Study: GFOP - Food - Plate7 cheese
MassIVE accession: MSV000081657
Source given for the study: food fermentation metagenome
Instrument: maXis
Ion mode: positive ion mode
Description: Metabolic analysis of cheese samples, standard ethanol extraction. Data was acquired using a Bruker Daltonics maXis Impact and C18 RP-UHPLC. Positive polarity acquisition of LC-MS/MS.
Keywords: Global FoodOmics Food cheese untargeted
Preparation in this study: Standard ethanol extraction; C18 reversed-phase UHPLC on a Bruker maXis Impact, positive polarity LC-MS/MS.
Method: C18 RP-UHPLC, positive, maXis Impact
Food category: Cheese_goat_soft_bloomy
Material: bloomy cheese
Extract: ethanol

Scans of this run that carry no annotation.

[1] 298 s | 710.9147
strong (>30%): 199.1110 227.1063 326.1763 491.2580 686.4465
medium (5-30%): 70.0675 120.0822 166.0901 217.1376 228.1093 245.1317 253.1698 265.1589 270.1981 298.1817 327.1792 343.7269 392.2531 392.7558 400.2408 465.7877 471.2306 473.2485 488.3421 492.2610 516.3380 578.8389 579.3405 587.4124 615.4078 616.4122 658.4531 687.4478 688.4516
weak (<5%): 72.0826 514.3158

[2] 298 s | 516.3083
strong (>30%): 337.2581 462.2754
medium (5-30%): 109.1050 119.0861 121.1046 126.0240 135.1195 159.1211 171.1189 199.1480 208.0683 209.1366 211.1468 213.1682 223.1540 225.1685 227.1466 227.1822 228.1447 241.1979 243.1771 248.1079 295.2454 319.2462 320.2462 338.2643 463.2785 464.2862 480.2882

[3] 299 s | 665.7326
strong (>30%): 86.0979 136.0773 169.1366 183.1517 231.1743 249.1637 258.1123 277.1597 292.1341 405.2180 534.2649 622.0403
medium (5-30%): 70.0674 101.0723 118.0875 185.1668 197.1319 211.1459 229.1595 230.1179 232.1777 240.1030 241.0857 250.1673 278.1625 310.2168 338.1425 355.1685 406.2264 421.1779 510.8085 535.2661 559.3438 631.3194 654.3828 655.3812

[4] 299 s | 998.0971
strong (>30%): 405.2200 534.2650 998.0947
medium (5-30%): 101.0728 136.0777 169.1358 197.1316 211.1469 230.1178 231.1742 249.1640 258.1120 277.1591 292.1341 324.2343 406.2236 421.1791 441.3142 442.3179 506.2695 535.2679 730.3893 730.9647 731.4658 731.9669 843.4741 844.4782 859.5193 860.0153 882.5089 883.0096 883.5120 900.4974 939.0550 939.5570 940.0553

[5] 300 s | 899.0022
strong (>30%): 227.1059 230.1174 296.2015 331.1664 340.1927 489.2461 583.3333 626.3618 707.4201 725.4313 726.4355
medium (5-30%): 169.1363 197.1316 199.1105 263.1460 298.1807 342.1880 395.2715 397.2514 430.2373 455.2730 472.3015 490.2492 496.3218 527.2913 555.3385 584.3369 608.3513 624.3815 627.3641 682.4039 697.4355 708.4192 727.4357 809.4330 810.4349

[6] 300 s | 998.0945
strong (>30%): 258.1127 405.2205 534.2642 998.0946
medium (5-30%): 101.0727 136.0778 169.1368 183.1528 197.1327 211.1477 230.1165 231.1739 249.1636 277.1588 292.1340 310.2161 324.2353 406.2226 421.1788 441.3144 442.3182 449.1738 506.2686 535.2689 730.3885 730.9637 731.4648 731.9683 843.4765 844.4762 882.5089 883.0125 883.5115 900.4969 939.0527 939.5526

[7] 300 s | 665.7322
strong (>30%): 86.0980 136.0778 169.1359 231.1738 249.1633 258.1134 277.1589 292.1349 405.2210 534.2673 622.0412
medium (5-30%): 70.0671 84.0452 101.0716 118.0886 137.0827 155.0858 181.0986 183.1527 195.0805 197.1302 211.1481 230.1176 232.1789 241.0865 250.1656 338.1416 406.2250 421.1793 437.2149 510.8192 511.3147 535.2688 616.3812 630.3611 654.3829

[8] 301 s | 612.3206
strong (>30%): 119.0831 169.1363 197.1309 230.1172
medium (5-30%): 70.0677 74.0623 101.0721 133.0319 140.0737 150.0595 155.0833 171.1158 178.0530 186.0920 195.0806 198.1359 199.1104 202.1219 212.1053 213.0929 231.1221 296.2007 298.1781 331.1684 430.2518 481.2756 494.2776 494.7756 509.2824 522.7910 555.2672 558.7973 607.3286 607.8337 608.3430

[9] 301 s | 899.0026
strong (>30%): 227.1059 230.1172 296.2019 331.1670 340.1924 395.2722 489.2462 583.3344 626.3611 707.4218 725.4309 726.4348
medium (5-30%): 169.1354 197.1316 199.1109 263.1459 298.1827 342.1869 397.2512 430.2365 455.2729 472.3016 486.2773 490.2483 496.3210 527.2919 555.3406 584.3370 608.3510 624.3800 627.3641 682.4043 697.4352 708.4219 727.4362 809.4326

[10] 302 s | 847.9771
strong (>30%): 227.1064 296.2038 340.1923 395.2693 489.2466 490.2518 525.3118 583.3344 624.3814 625.3845
medium (5-30%): 86.0979 169.1369 197.1326 199.1110 226.1231 228.1113 230.1178 244.1331 263.1456 297.2047 310.1451 341.1986 342.1838 409.2152 426.2401 455.2686 472.3012 507.3021 508.2878 526.3135 555.3381 584.3345 606.3697 607.3617 809.4380 810.4360

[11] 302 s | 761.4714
strong (>30%): 263.1428 360.1988
medium (5-30%): 70.0664 120.0825 173.1320 181.1005 183.1555 188.0726 201.1285 205.0998 211.1455 223.1622 226.1589 244.1313 251.1533 261.1688 264.1460 280.1736 284.1636 292.1353 298.1790 302.1749 323.1744 361.2027 364.2444 425.2606 523.3025 524.3177 541.3085
weak (<5%): 197.1339 227.1765 268.1359 312.2021 422.2490 440.2542 575.3839

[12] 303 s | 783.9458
strong (>30%): 199.1103 227.1063 298.1822 340.1908 397.2518 455.2731 489.2456 496.3204 583.3339
medium (5-30%): 70.0664 86.0992 101.0729 197.1327 228.1120 263.1455 296.2004 297.1959 312.1983 341.1942 342.1860 345.7172 369.2524 395.2708 398.2566 427.2768 456.2774 468.3248 472.2976 475.7965 476.2972 478.3126 490.2498 497.3263 555.3381 584.3381 593.3798
